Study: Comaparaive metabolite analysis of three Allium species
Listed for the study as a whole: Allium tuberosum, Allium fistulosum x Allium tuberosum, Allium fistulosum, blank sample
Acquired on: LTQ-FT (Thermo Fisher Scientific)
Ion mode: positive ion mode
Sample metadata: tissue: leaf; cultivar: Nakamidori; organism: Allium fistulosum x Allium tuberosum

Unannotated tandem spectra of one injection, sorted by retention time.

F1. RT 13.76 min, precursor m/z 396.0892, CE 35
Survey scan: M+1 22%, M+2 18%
160.0721 | 0.03; 176.9938 | 0.23;
209.0107 | 0.04; 266.9914 | 0.12;
306.0527 | 1.00

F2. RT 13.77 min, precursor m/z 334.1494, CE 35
137.1035 | 0.87; 172.2207 | 0.11;
189.0611 | 0.05; 201.1601 | 0.15;
215.1739 | 0.06; 229.2454 | 0.10;
245.9013 | 0.07; 255.9424 | 0.07;
268.0827 | 0.08; 274.0245 | 0.08;
281.0290 | 1.00; 288.2640 | 0.32;
292.7304 | 0.13; 297.9597 | 0.20;
305.6735 | 0.13; 316.0963 | 0.46;
317.0172 | 0.09; 318.0768 | 0.12

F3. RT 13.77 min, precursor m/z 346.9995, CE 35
116.0216 | 0.12; 151.1350 | 0.44;
168.1692 | 1.00; 168.9933 | 0.13;
179.8555 | 0.24; 185.2166 | 0.34;
215.1805 | 0.92; 230.2710 | 0.07;
234.1403 | 0.12; 259.1302 | 0.06;
281.8516 | 0.10; 282.7743 | 0.43;
290.2141 | 0.08; 301.0270 | 0.19;
303.2414 | 0.07; 305.7417 | 0.11;
328.3948 | 0.13; 329.2422 | 0.52

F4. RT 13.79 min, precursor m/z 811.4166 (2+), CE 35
666.1320 | 0.25; 680.0924 | 0.79;
681.0284 | 0.19; 722.6499 | 0.21;
736.3856 | 0.97; 737.0395 | 1.00;
788.1264 | 0.33; 789.1569 | 0.08;
793.1363 | 0.13; 794.0250 | 0.09;
801.8660 | 0.14; 994.4554 | 0.07;
1065.4910 | 0.13; 1066.5110 | 0.08;
1164.4818 | 0.32; 1165.5616 | 0.19;
1221.5469 | 0.10; 1222.6033 | 0.08

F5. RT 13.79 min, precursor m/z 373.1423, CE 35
119.1547 | 0.04; 151.1836 | 0.67;
168.0190 | 1.00; 206.1048 | 0.35

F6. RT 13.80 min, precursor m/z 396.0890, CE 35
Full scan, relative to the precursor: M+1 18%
159.9957 | 0.04; 177.0687 | 0.22;
209.0011 | 0.03; 266.9883 | 0.12;
306.0527 | 1.00

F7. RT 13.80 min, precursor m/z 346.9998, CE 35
116.0893 | 0.14; 151.0902 | 0.50;
168.0506 | 1.00; 179.9632 | 0.23;
185.1830 | 0.14; 215.1444 | 0.10;
282.3520 | 0.11; 282.9610 | 0.31;
290.2524 | 0.03; 301.1086 | 0.09;
305.8609 | 0.05; 329.2706 | 0.09

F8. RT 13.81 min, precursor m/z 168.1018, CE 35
151.0693 | 1.00

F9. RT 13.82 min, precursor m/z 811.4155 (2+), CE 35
665.7440 | 0.07; 666.4932 | 0.08;
680.1086 | 0.45; 680.9809 | 0.09;
722.6277 | 0.12; 736.5972 | 1.00;
737.5157 | 0.21; 787.8608 | 0.09;
788.6214 | 0.11; 793.1254 | 0.07;
802.0874 | 0.05; 994.5640 | 0.04;
1065.4478 | 0.08; 1066.5361 | 0.03;
1164.5393 | 0.18; 1165.4941 | 0.10;
1221.6138 | 0.08; 1222.5745 | 0.05

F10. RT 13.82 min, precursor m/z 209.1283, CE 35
152.9054 | 0.07; 161.1088 | 0.04;
162.0491 | 0.10; 163.0451 | 0.68;
167.9965 | 0.03; 181.1796 | 0.03;
188.0144 | 0.03; 191.0938 | 0.57;
192.1575 | 0.19; 193.0501 | 1.00;
195.0977 | 0.04

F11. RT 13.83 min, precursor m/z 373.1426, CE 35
151.0391 | 0.70; 160.0651 | 0.03;
168.0600 | 1.00; 206.1212 | 0.31;
357.0486 | 0.06

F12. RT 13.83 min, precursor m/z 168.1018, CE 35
151.1070 | 1.00

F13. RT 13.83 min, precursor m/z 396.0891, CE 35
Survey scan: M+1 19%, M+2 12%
160.0141 | 0.03; 177.0885 | 0.24;
209.0477 | 0.05; 266.9730 | 0.13;
306.0407 | 1.00

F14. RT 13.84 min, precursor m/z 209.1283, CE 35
161.1958 | 0.05; 162.0611 | 0.06;
163.1404 | 0.43; 181.1875 | 0.04;
188.1886 | 0.06; 191.0294 | 0.66;
192.0902 | 0.21; 192.9794 | 1.00

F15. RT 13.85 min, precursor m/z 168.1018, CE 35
151.0903 | 1.00

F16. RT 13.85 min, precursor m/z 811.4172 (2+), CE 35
665.7794 | 0.08; 666.5287 | 0.08;
680.0389 | 0.47; 680.9845 | 0.08;
722.6786 | 0.13; 736.5703 | 1.00;
737.4916 | 0.20; 788.0992 | 0.19;
789.0620 | 0.04; 793.1995 | 0.08;
801.6501 | 0.06; 1065.4601 | 0.09;
1066.4438 | 0.04; 1164.5160 | 0.17;
1165.5671 | 0.11; 1166.6544 | 0.04;
1221.4609 | 0.07; 1222.5447 | 0.05

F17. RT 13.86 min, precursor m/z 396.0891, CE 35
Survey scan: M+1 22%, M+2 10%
160.1170 | 0.04; 177.0020 | 0.27;
266.9985 | 0.13; 306.0182 | 1.00

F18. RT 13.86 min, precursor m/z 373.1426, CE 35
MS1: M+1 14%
119.0540 | 0.07; 140.0771 | 0.06;
151.0084 | 0.75; 155.1436 | 0.07;
164.1183 | 0.19; 168.2036 | 1.00;
205.9909 | 0.36; 254.0709 | 0.15;
283.2352 | 0.12; 298.2441 | 0.10;
299.2064 | 0.06; 322.9993 | 0.07;
327.1005 | 0.26; 344.8503 | 0.24;
354.2297 | 0.11; 355.3278 | 0.20;
356.0954 | 0.06; 357.0052 | 0.96

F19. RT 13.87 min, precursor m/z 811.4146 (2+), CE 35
666.1047 | 0.20; 679.8779 | 0.51;
680.5914 | 0.49; 722.6703 | 0.23;
736.3104 | 0.92; 737.0135 | 1.00;
788.0900 | 0.30; 789.1543 | 0.08;
793.1544 | 0.13; 794.0594 | 0.06;
801.6331 | 0.12; 994.4485 | 0.07;
1065.4866 | 0.12; 1066.4800 | 0.06;
1164.5923 | 0.29; 1165.5690 | 0.18;
1221.5630 | 0.10; 1222.5535 | 0.08

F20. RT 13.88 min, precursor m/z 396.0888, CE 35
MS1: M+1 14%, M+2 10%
160.0885 | 0.04; 176.9979 | 0.23;
208.9983 | 0.04; 267.0853 | 0.13;
306.0324 | 1.00

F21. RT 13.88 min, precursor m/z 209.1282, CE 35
162.0959 | 0.05; 163.0660 | 0.26;
168.0866 | 0.04; 179.9394 | 0.04;
180.9779 | 0.04; 188.2330 | 0.07;
191.0126 | 0.61; 192.1843 | 0.32;
193.0025 | 1.00; 195.0736 | 0.04;
199.7942 | 0.05

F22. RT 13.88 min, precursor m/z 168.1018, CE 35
151.0925 | 1.00

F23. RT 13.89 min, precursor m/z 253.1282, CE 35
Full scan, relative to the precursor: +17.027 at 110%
90.9387 | 1.00; 120.0727 | 0.68;
145.0237 | 0.10; 151.0981 | 0.10;
162.9021 | 0.20; 182.1273 | 0.17;
188.9071 | 0.16; 197.1280 | 0.12;
199.0999 | 0.08; 207.0655 | 0.35;
208.0856 | 0.38; 209.0125 | 0.06;
212.1789 | 0.16; 217.1442 | 0.10;
221.1628 | 0.32; 225.0536 | 0.13;
235.0886 | 0.91; 236.9825 | 0.45

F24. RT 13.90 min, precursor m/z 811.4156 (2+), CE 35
666.0455 | 0.11; 680.0398 | 0.51;
681.0226 | 0.09; 722.6553 | 0.13;
736.5764 | 1.00; 737.5038 | 0.20;
788.0781 | 0.16; 788.9542 | 0.06;
793.1616 | 0.06; 793.9604 | 0.05;
802.1462 | 0.05; 994.4108 | 0.04;
1065.4159 | 0.05; 1066.4866 | 0.04;
1164.5747 | 0.17; 1165.5764 | 0.10;
1166.6172 | 0.04; 1221.5270 | 0.07

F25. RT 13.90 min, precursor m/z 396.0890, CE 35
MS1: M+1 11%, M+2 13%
160.0967 | 0.04; 177.0272 | 0.26;
209.0298 | 0.04; 266.9958 | 0.10;
306.0351 | 1.00; 355.0826 | 0.03

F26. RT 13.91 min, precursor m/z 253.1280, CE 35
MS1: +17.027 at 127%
90.9593 | 0.78; 151.0225 | 0.08;
163.0764 | 0.16; 182.0999 | 0.09;
192.8443 | 0.11; 197.1688 | 0.16;
207.1494 | 0.46; 208.1483 | 0.40;
211.1564 | 0.08; 212.0369 | 0.17;
217.0787 | 0.18; 221.0572 | 0.20;
225.1290 | 0.15; 230.1544 | 0.11;
235.1124 | 1.00; 236.1488 | 0.10;
237.0152 | 0.40; 244.0095 | 0.28

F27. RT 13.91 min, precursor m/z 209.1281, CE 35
153.1621 | 0.04; 163.1673 | 0.16;
164.0051 | 0.05; 166.2157 | 0.03;
181.1493 | 0.07; 188.0546 | 0.05;
191.0476 | 0.67; 192.1698 | 0.35;
193.0017 | 1.00; 199.8641 | 0.05

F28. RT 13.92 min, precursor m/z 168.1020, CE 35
151.0705 | 1.00

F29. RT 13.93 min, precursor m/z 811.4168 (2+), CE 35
666.0866 | 0.14; 680.0502 | 0.65;
680.9953 | 0.13; 722.6199 | 0.21;
727.7302 | 0.05; 736.3495 | 1.00;
737.0573 | 0.78; 787.9278 | 0.18;
788.5692 | 0.14; 793.2264 | 0.11;
794.0175 | 0.05; 1065.5194 | 0.11;
1066.4719 | 0.07; 1164.5234 | 0.22;
1165.5798 | 0.14; 1166.5959 | 0.05;
1221.5508 | 0.09; 1222.5142 | 0.06

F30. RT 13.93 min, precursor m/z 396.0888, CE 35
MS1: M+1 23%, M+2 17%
159.9861 | 0.04; 177.1287 | 0.25;
208.9759 | 0.04; 267.0575 | 0.11;
305.9901 | 1.00; 355.1384 | 0.03

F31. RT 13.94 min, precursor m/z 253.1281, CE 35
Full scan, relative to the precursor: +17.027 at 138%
90.9200 | 0.32; 136.0970 | 0.06;
151.1507 | 0.07; 163.0211 | 0.12;
182.1042 | 0.09; 188.8806 | 0.09;
197.1346 | 0.12; 207.1056 | 0.29;
208.0983 | 0.41; 209.1364 | 0.07;
211.1340 | 0.13; 212.0461 | 0.20;
216.9288 | 0.10; 221.0768 | 0.18;
235.0970 | 1.00; 237.0075 | 0.53;
243.9410 | 0.16; 244.8166 | 0.08

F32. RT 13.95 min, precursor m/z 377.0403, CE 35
308.0550 | 0.42; 309.0422 | 1.00

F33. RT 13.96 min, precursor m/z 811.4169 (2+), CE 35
666.1426 | 0.13; 679.8726 | 0.27;
680.5417 | 0.23; 722.6517 | 0.15;
727.7402 | 0.04; 736.5914 | 1.00;
737.4737 | 0.14; 787.8862 | 0.11;
788.7379 | 0.10; 793.1943 | 0.10;
794.0119 | 0.04; 801.7650 | 0.06;
1065.4728 | 0.08; 1066.5900 | 0.05;
1164.5110 | 0.15; 1165.5059 | 0.11;
1221.5417 | 0.06; 1222.5709 | 0.05

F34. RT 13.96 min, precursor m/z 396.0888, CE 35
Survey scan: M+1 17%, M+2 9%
160.0781 | 0.04; 177.0525 | 0.25;
209.0110 | 0.04; 267.1142 | 0.13;
306.0186 | 1.00

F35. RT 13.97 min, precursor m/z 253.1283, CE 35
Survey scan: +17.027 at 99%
90.9409 | 0.39; 120.1534 | 0.84;
151.1554 | 0.08; 162.9534 | 0.12;
181.9931 | 0.16; 189.0165 | 0.21;
207.0789 | 0.38; 208.2096 | 0.54;
209.1106 | 0.11; 212.0044 | 0.18;
217.1311 | 0.08; 221.1946 | 0.44;
223.0245 | 0.11; 225.0597 | 0.17;
235.1153 | 1.00; 237.0572 | 0.84;
237.9701 | 0.09; 244.0335 | 0.36

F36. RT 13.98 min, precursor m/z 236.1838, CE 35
86.1046 | 1.00; 87.1026 | 0.63;
151.1043 | 0.07; 166.1268 | 0.59

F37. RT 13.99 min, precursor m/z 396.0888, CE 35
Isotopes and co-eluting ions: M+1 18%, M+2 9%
160.0462 | 0.04; 177.1037 | 0.25;
209.0149 | 0.04; 266.9612 | 0.11;
306.0634 | 1.00

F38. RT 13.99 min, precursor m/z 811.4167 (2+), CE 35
666.0836 | 0.20; 680.1091 | 0.78;
681.0146 | 0.19; 722.6707 | 0.19;
727.7396 | 0.08; 736.3350 | 0.79;
737.0262 | 1.00; 787.8809 | 0.18;
788.6229 | 0.25; 793.7529 | 0.14;
801.7519 | 0.10; 994.4290 | 0.07;
1065.4973 | 0.11; 1066.5515 | 0.06;
1164.5875 | 0.25; 1165.5126 | 0.16;
1221.5682 | 0.12; 1222.5898 | 0.07

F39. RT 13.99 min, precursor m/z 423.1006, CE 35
294.0574 | 1.00; 348.0931 | 0.08

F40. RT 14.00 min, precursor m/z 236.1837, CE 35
86.0945 | 1.00; 151.1416 | 0.05;
166.0916 | 0.52

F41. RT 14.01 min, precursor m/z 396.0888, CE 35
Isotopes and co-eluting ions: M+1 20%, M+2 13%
160.1245 | 0.04; 177.0873 | 0.25;
209.0544 | 0.04; 267.0197 | 0.12;
306.0552 | 1.00; 355.0819 | 0.03

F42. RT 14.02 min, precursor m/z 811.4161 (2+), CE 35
665.7312 | 0.05; 666.5573 | 0.07;
680.1069 | 0.45; 681.0888 | 0.06;
722.3392 | 0.05; 722.9424 | 0.06;
736.6085 | 1.00; 737.5223 | 0.14;
788.1323 | 0.20; 789.1807 | 0.05;
793.2134 | 0.06; 793.9433 | 0.05;
801.7832 | 0.05; 1065.4550 | 0.06;
1066.5493 | 0.04; 1164.5179 | 0.16;
1165.6110 | 0.11; 1221.5780 | 0.07

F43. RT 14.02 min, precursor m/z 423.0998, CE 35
294.0424 | 1.00; 348.0853 | 0.07

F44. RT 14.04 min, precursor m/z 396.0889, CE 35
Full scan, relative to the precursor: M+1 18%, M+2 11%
159.9643 | 0.04; 177.0863 | 0.21;
209.0541 | 0.04; 266.9690 | 0.14;
306.1572 | 1.00; 354.9947 | 0.04

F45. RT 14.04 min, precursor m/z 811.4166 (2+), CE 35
666.1342 | 0.12; 679.7742 | 0.24;
680.5313 | 0.25; 722.5911 | 0.12;
723.4852 | 0.04; 727.7015 | 0.04;
736.5355 | 1.00; 737.5148 | 0.18;
788.1656 | 0.17; 793.5313 | 0.05;
801.6857 | 0.05; 994.3625 | 0.04;
1065.4568 | 0.07; 1164.5881 | 0.16;
1165.5638 | 0.11; 1166.5573 | 0.04;
1221.6420 | 0.07; 1222.5833 | 0.04

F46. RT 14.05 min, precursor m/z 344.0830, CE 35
103.0189 | 0.06; 148.9808 | 0.48;
160.0465 | 0.05; 178.0201 | 0.62;
179.0251 | 1.00

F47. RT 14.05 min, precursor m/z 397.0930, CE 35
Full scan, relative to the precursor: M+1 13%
177.0901 | 0.17; 178.0168 | 0.16;
208.9983 | 0.03; 266.9864 | 0.08;
268.0254 | 0.14; 306.0480 | 0.40;
307.0087 | 1.00; 355.7755 | 0.05

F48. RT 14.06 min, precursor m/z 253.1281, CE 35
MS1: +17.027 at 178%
91.0309 | 0.50; 145.0292 | 0.13;
162.8992 | 0.22; 182.1805 | 0.77;
183.2280 | 0.10; 187.0786 | 0.08;
197.1965 | 0.21; 207.0603 | 0.45;
208.0675 | 0.66; 209.0690 | 0.10;
211.0517 | 0.15; 212.0963 | 0.21;
217.1191 | 0.13; 221.1854 | 0.32;
228.8281 | 0.09; 235.1663 | 0.90;
236.8068 | 1.00; 243.9659 | 0.41

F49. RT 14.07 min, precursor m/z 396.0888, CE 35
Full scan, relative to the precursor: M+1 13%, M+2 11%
160.0200 | 0.03; 176.9957 | 0.24;
209.0183 | 0.03; 267.0352 | 0.15;
306.0372 | 1.00

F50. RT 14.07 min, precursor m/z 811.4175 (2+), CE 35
666.0799 | 0.18; 679.8146 | 0.44;
680.5110 | 0.42; 722.6254 | 0.18;
727.7361 | 0.06; 736.3842 | 1.00;
737.0445 | 0.90; 737.9425 | 0.08;
788.0859 | 0.26; 789.0040 | 0.09;
793.3483 | 0.14; 801.6392 | 0.09;
1065.4744 | 0.10; 1066.4316 | 0.08;
1164.5476 | 0.24; 1165.5076 | 0.16;
1221.5081 | 0.08; 1222.5583 | 0.06

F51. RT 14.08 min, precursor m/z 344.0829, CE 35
103.1047 | 0.05; 148.9962 | 0.53;
160.0701 | 0.04; 161.1378 | 0.03;
178.0677 | 0.66; 179.0141 | 1.00

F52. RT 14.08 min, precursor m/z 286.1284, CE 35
106.0934 | 1.00; 122.1390 | 0.03;
162.0940 | 0.04; 163.0827 | 0.20;
164.1703 | 0.07; 165.0895 | 0.19;
197.0552 | 0.12; 240.0790 | 0.07;
243.2878 | 0.03; 245.0231 | 0.04;
250.1391 | 0.04; 268.0365 | 0.25;
270.9239 | 0.04

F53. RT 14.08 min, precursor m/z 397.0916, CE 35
159.9856 | 0.03; 177.0664 | 0.20;
178.0976 | 0.12; 208.9620 | 0.03;
267.0619 | 0.08; 268.1597 | 0.10;
306.1180 | 0.37; 307.1613 | 1.00;
356.1092 | 0.04; 379.1345 | 0.06

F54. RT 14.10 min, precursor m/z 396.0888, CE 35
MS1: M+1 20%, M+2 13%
159.9206 | 0.03; 177.0357 | 0.24;
209.0501 | 0.04; 267.1292 | 0.13;
306.0276 | 1.00

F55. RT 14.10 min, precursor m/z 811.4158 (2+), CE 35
665.8272 | 0.08; 666.5432 | 0.07;
680.0867 | 0.54; 681.0649 | 0.10;
722.3721 | 0.08; 723.1047 | 0.11;
727.8819 | 0.05; 736.5883 | 1.00;
737.5161 | 0.23; 787.8149 | 0.09;
788.5506 | 0.12; 793.1995 | 0.06;
801.7088 | 0.08; 1065.4739 | 0.08;
1066.5188 | 0.05; 1164.5461 | 0.18;
1165.5906 | 0.11; 1221.6071 | 0.08

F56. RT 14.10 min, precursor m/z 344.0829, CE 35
103.1263 | 0.05; 149.0649 | 0.51;
160.0517 | 0.05; 161.1605 | 0.03;
178.0672 | 0.63; 179.0451 | 1.00

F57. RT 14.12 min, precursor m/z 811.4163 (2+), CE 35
666.0427 | 0.12; 680.1214 | 0.49;
680.9446 | 0.11; 722.6624 | 0.14;
727.7449 | 0.04; 736.5768 | 1.00;
737.4944 | 0.21; 787.8516 | 0.08;
788.5259 | 0.15; 793.2557 | 0.06;
794.1748 | 0.06; 801.7119 | 0.08;
1065.4646 | 0.08; 1066.4429 | 0.05;
1164.5928 | 0.14; 1165.5396 | 0.09;
1221.6660 | 0.06; 1222.6477 | 0.04

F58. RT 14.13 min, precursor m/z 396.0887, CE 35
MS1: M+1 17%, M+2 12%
160.0152 | 0.04; 177.1168 | 0.27;
209.0607 | 0.04; 267.1588 | 0.15;
306.0358 | 1.00; 355.0908 | 0.04

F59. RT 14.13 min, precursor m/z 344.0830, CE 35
103.0453 | 0.05; 149.0808 | 0.49;
160.1387 | 0.05; 178.1015 | 0.63;
179.0479 | 1.00

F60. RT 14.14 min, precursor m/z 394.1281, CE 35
162.0596 | 0.04; 230.0113 | 0.07;
247.2031 | 0.05; 248.0806 | 0.11;
265.0706 | 1.00; 319.0903 | 0.05;
330.1650 | 0.05
